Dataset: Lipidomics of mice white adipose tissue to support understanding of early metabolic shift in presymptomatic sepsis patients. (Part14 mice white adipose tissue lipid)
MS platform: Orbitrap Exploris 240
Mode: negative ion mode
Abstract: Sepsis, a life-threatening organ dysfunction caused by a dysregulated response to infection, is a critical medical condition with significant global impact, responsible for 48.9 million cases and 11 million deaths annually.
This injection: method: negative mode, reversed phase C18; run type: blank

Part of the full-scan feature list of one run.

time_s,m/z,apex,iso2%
32,221.842,8.0e5,-
32,255.822,6.3e5,-
32,257.819,5.4e5,-
32,339.916,2.0e5,-
32,341.913,1.9e5,-
32,259.816,1.8e5,-
32,200.806,1.3e5,-
32,299.866,1.2e5,-
32,297.869,1.1e5,-
32,492.108,1.1e5,-
32,275.824,1.0e5,-
33,209.834,5.3e5,-
33,216.822,3.8e5,-
33,219.892,1.9e5,-
33,221.889,1.7e5,-
33,223.839,1.7e5,-
33,362.922,1.2e5,-
33,228.846,1.0e6,-
33,242.898,9.1e5,-
33,230.843,7.0e5,-
33,244.895,5.8e5,-
33,206.855,5.1e5,-
33,265.904,4.9e5,-
33,278.828,3.8e5,-
33,280.825,3.1e5,-
33,208.851,2.7e5,-
33,252.927,1.9e5,-
33,242.852,1.7e5,-
33,251.853,1.3e5,-
33,232.840,1.2e5,-
33,246.892,1.2e5,-
34,378.918,1.2e5,-
35,217.866,3.7e5,-
35,203.851,2.0e5,-
35,219.863,1.4e5,-
36,204.974,2.5e5,-
36,255.770,1.9e5,-
36,253.773,1.3e5,-
37,221.025,2.8e5,-
37,252.997,1.4e5,-
37,291.885,7.2e5,-
37,293.882,5.8e5,-
37,282.989,5.5e5,-
37,301.914,4.7e5,53
37,329.859,3.4e5,-
37,337.890,3.0e5,-
37,295.879,1.5e5,-
37,311.943,1.2e5,-
37,326.996,1.1e5,-
38,339.955,6.9e5,14
38,421.956,5.3e5,37
38,327.862,3.4e5,-
38,300.999,2.7e5,-
38,339.887,2.4e5,-
38,497.954,2.0e5,-
38,373.935,1.7e5,-
38,297.022,1.6e5,-
38,461.977,1.6e5,-
38,508.876,1.6e5,-
38,451.016,1.6e5,-
38,388.910,1.5e5,-
38,347.919,1.5e5,-
38,331.856,1.4e5,-
38,352.933,1.4e5,-
38,355.009,1.3e5,-
38,292.885,1.3e5,-
38,257.942,1.2e5,-
39,282.009,9.6e5,-
39,535.996,7.7e5,22
39,283.006,6.2e5,-
39,355.047,3.9e5,-
39,403.031,3.9e5,16
39,224.027,3.7e5,-
39,431.985,3.5e5,-
39,254.937,3.4e5,-
39,225.008,3.2e5,-
39,255.945,2.7e5,-
39,325.017,2.6e5,-
39,369.897,2.5e5,-
39,387.000,2.2e5,-
39,342.992,2.2e5,-
39,431.044,1.9e5,-
39,479.029,1.8e5,-
39,349.916,1.8e5,-
39,241.039,1.8e5,-
39,265.974,1.5e5,-
39,287.910,1.3e5,-
39,312.912,1.3e5,-
39,507.043,1.3e5,-
39,507.983,1.2e5,-
39,357.966,1.2e5,-
39,307.968,1.2e5,-
39,359.945,1.2e5,-
39,296.987,1.2e5,-
39,495.975,1.1e5,-
39,343.941,1.1e5,-
39,343.046,1.1e5,-
39,385.961,4.9e5,-
39,242.176,3.9e5,-
39,253.015,2.6e5,-
39,419.977,2.3e5,-
39,297.939,2.1e5,-
39,322.941,1.5e5,-
39,382.005,1.4e5,-
39,327.932,1.4e5,-
39,256.934,1.2e5,-
40,319.080,2.6e5,-
40,290.905,2.2e5,-
40,327.976,1.8e5,-
40,327.015,1.8e5,-
40,479.944,1.7e5,-
40,299.002,1.7e5,-
40,299.026,1.5e5,-
40,461.019,1.2e5,-
41,610.015,2.8e5,26
41,493.242,1.7e5,-
41,489.829,1.2e5,-
41,534.018,2.0e5,-
42,210.950,5.2e5,-
42,256.955,4.6e5,-
42,341.048,2.2e5,-
43,401.950,3.1e5,-
43,407.940,2.8e5,-
43,433.006,2.1e5,-
43,411.979,1.4e5,-
43,439.922,8.4e5,89
43,449.951,6.4e5,47
43,684.033,4.2e5,33
43,432.027,3.0e5,-
43,459.980,2.8e5,-
43,426.951,2.2e5,-
43,234.761,2.0e5,-
43,443.917,1.7e5,-
43,320.886,1.2e5,-
44,298.047,7.1e5,-
44,299.043,4.9e5,-
44,230.766,1.9e5,-
44,351.034,1.7e5,-
45,451.969,4.6e5,-
45,371.041,4.6e5,-
45,502.859,3.9e5,-
45,420.250,3.6e5,-
45,232.764,3.2e5,-
45,330.953,3.1e5,-
45,201.071,3.0e5,-
45,374.245,2.8e5,-
45,700.804,1.2e5,-
45,433.964,1.1e6,19
45,399.035,8.0e5,-
45,327.034,8.0e5,64
45,328.955,7.1e5,-
45,203.074,6.2e5,-
45,576.045,5.8e5,-
45,338.984,5.0e5,-
45,339.056,5.0e5,-
45,241.056,4.9e5,-
45,226.007,3.4e5,-
45,315.058,3.0e5,-
45,417.961,2.9e5,-
45,398.036,2.8e5,-
45,400.972,2.7e5,-
45,476.011,2.4e5,-
45,570.846,2.3e5,-
45,227.494,2.2e5,-
45,329.964,2.1e5,-
45,490.993,1.9e5,-
45,373.045,1.9e5,-
45,606.041,1.6e5,-
45,586.820,1.5e5,-
45,310.931,1.5e5,-
45,388.005,1.5e5,-
46,225.025,1.2e6,-
46,431.026,1.1e6,-
46,321.982,1.1e6,-
46,381.986,8.1e5,-
46,423.935,7.8e5,73
46,377.946,7.7e5,-
46,396.959,7.1e5,-
46,240.059,5.9e5,-
46,405.011,4.8e5,-
46,361.929,4.8e5,-
46,434.872,3.3e5,-
46,369.080,2.6e5,-
46,427.990,2.2e5,-
46,465.982,1.7e5,-
46,310.858,1.4e5,-
46,579.082,1.4e5,-
47,386.931,5.1e5,-
47,423.016,3.7e5,-
47,265.148,3.0e5,-
47,632.817,1.9e5,-
47,399.053,1.8e5,-
47,433.024,1.5e5,-
47,441.940,3.7e5,-
47,388.927,2.6e5,-
47,390.943,2.2e5,-
47,301.006,1.7e5,-
48,297.153,3.0e5,-
48,549.090,1.1e6,32
48,513.941,2.5e5,-
48,572.010,2.5e5,-
48,577.046,2.2e5,-
48,236.759,1.5e5,-
48,566.017,1.5e5,-
48,463.911,1.3e5,-
49,403.895,6.2e5,-
49,451.016,6.1e5,-
49,622.052,5.9e5,-
49,415.086,5.7e5,-
49,413.923,5.7e5,-
49,612.024,5.7e5,-
49,391.964,5.5e5,36
49,682.055,5.5e5,34
49,283.067,5.2e5,-
49,607.986,4.8e5,-
49,367.987,3.1e5,-
49,434.010,3.1e5,-
49,407.933,3.1e5,-
49,469.021,2.4e5,-
49,593.097,1.7e5,-
49,418.961,1.1e5,-
49,357.958,1.0e5,-
50,285.065,8.4e5,-
50,401.992,6.3e5,-
50,469.941,4.5e5,-
50,459.912,3.3e5,-
50,445.041,2.9e5,-
50,674.031,2.8e5,-
50,444.040,2.6e5,-
50,461.909,2.4e5,-
50,637.026,2.2e5,-
50,596.053,2.1e5,-
50,638.101,1.8e5,-
50,432.936,1.8e5,-
50,508.876,1.5e5,-
50,423.953,1.5e5,-
50,436.008,1.5e5,-
50,423.982,1.4e5,-
50,583.936,1.3e5,-
50,475.969,1.1e5,-
50,535.110,1.1e5,-
50,459.040,1.0e6,-
50,487.993,8.1e5,29
50,540.115,7.6e5,-
50,511.162,5.8e5,-
50,471.938,2.1e5,-
51,530.086,1.0e6,-
51,325.997,8.1e5,-
51,336.025,6.0e5,-
51,532.083,5.6e5,-
51,327.993,4.5e5,-
51,346.054,3.6e5,-
51,461.038,2.3e5,-
51,414.995,2.3e5,-
51,338.022,2.0e5,-
52,642.033,9.7e5,-
52,299.026,8.0e5,-
52,623.108,6.6e5,-
52,311.169,6.2e5,-
52,644.031,6.2e5,-
52,568.129,6.0e5,-
52,645.031,4.2e5,-
52,481.951,1.4e5,-
52,413.003,1.2e5,-
52,592.005,1.1e5,-
53,445.976,9.9e5,-
53,451.966,9.6e5,-
53,606.056,8.7e5,40
53,313.078,8.5e5,15
53,460.949,7.1e5,52
53,470.978,6.7e5,24
53,456.005,6.4e5,-
53,497.954,6.1e5,55
53,507.983,5.9e5,-
53,396.001,5.5e5,-
53,497.034,4.8e5,-
53,678.080,4.6e5,-
53,525.988,4.0e5,-
53,473.054,3.8e5,-
53,460.040,3.8e5,-
53,515.960,3.4e5,-
53,651.122,3.0e5,-
53,697.128,2.8e5,-
53,718.051,2.7e5,-
53,421.226,2.6e5,-
53,756.073,2.5e5,-
53,479.030,2.4e5,-
53,472.055,2.1e5,-
53,474.991,2.0e5,-
53,491.979,1.9e5,-
53,445.059,1.8e5,-
53,502.008,1.5e5,-
53,301.023,1.2e5,-
53,554.869,1.2e5,-
53,475.917,1.2e5,-
54,740.042,2.9e5,-
54,535.019,1.8e5,-
54,403.048,1.2e5,-
54,666.060,7.3e5,41
54,489.014,4.5e5,-
54,509.936,1.5e5,-
54,507.025,1.0e5,-
55,443.985,1.2e6,-
55,423.927,1.1e6,83
55,209.013,9.2e5,-
55,431.961,2.0e5,-
55,210.012,1.3e5,-
56,427.922,2.6e5,-
57,473.074,2.1e5,-
57,491.998,1.7e5,52
57,481.969,1.2e5,-
58,443.935,1.4e5,-
58,325.184,4.8e5,-
58,224.027,3.3e5,-
58,225.025,3.0e5,-
58,402.974,1.7e5,-
58,225.897,1.6e5,-
58,204.974,1.2e5,-
59,229.874,1.4e5,-
59,239.949,1.3e5,-
59,229.920,1.3e5,-
59,537.931,1.2e5,-
60,219.845,4.7e5,-
60,551.983,4.6e5,67
60,501.904,2.0e5,-
60,497.910,6.6e5,94
60,517.968,5.7e5,25
60,562.012,3.5e5,32
60,533.059,3.0e5,30
60,740.042,2.5e5,50
60,475.917,1.7e5,-
60,233.155,1.5e5,-
60,519.006,1.3e5,-
61,359.084,3.4e5,-
61,716.052,1.8e5,101
61,493.923,1.5e5,-
61,473.920,1.2e5,-
62,207.837,4.1e5,-
62,489.049,3.2e5,15
62,209.834,1.3e5,-
62,255.822,1.1e5,-
62,475.053,2.9e5,-
62,565.012,1.8e5,-
62,483.948,1.3e5,-
63,533.999,8.8e5,-
63,517.935,8.6e5,-
63,756.071,3.4e5,-
63,597.989,1.1e5,-
64,425.053,9.7e5,53
64,802.140,5.0e5,-
64,754.094,3.9e5,-
64,452.072,1.8e5,-
64,248.900,1.5e5,-
64,845.164,9.8e5,-
64,203.087,8.5e5,-
64,801.138,5.9e5,-
64,544.997,5.8e5,-
64,553.048,4.1e5,29
64,203.074,2.5e5,-
64,365.884,1.7e5,-
64,310.870,1.5e5,-
64,487.022,1.3e5,-
64,375.026,1.2e5,-
65,519.995,1.2e6,-
65,814.060,1.0e6,-
65,815.062,9.1e5,-
65,846.166,8.6e5,42
65,571.973,7.6e5,63
65,530.024,7.1e5,-
65,509.936,7.1e5,-
65,497.910,6.5e5,-
65,582.002,6.3e5,21
65,826.116,5.0e5,-
65,534.969,4.6e5,65
65,508.939,4.4e5,-
65,549.936,4.4e5,-
65,475.071,4.3e5,-
65,477.067,2.5e5,-
65,201.071,2.2e5,-
65,471.020,2.0e5,-
65,538.981,1.8e5,-
65,423.074,1.7e5,-
66,547.073,5.3e5,-
66,600.007,4.9e5,-
66,509.966,4.4e5,-
66,571.054,3.7e5,-
66,546.073,2.8e5,-
66,589.979,2.8e5,-
66,519.078,2.7e5,-
66,549.010,2.4e5,-
66,850.037,1.8e5,-
66,551.934,1.6e5,-
66,700.803,1.1e5,-
66,547.938,3.2e5,-
66,339.199,3.0e5,-
66,852.037,1.5e5,-
67,419.050,2.9e5,-
67,545.913,1.7e5,-
68,543.915,1.4e5,-
68,562.012,2.7e5,25
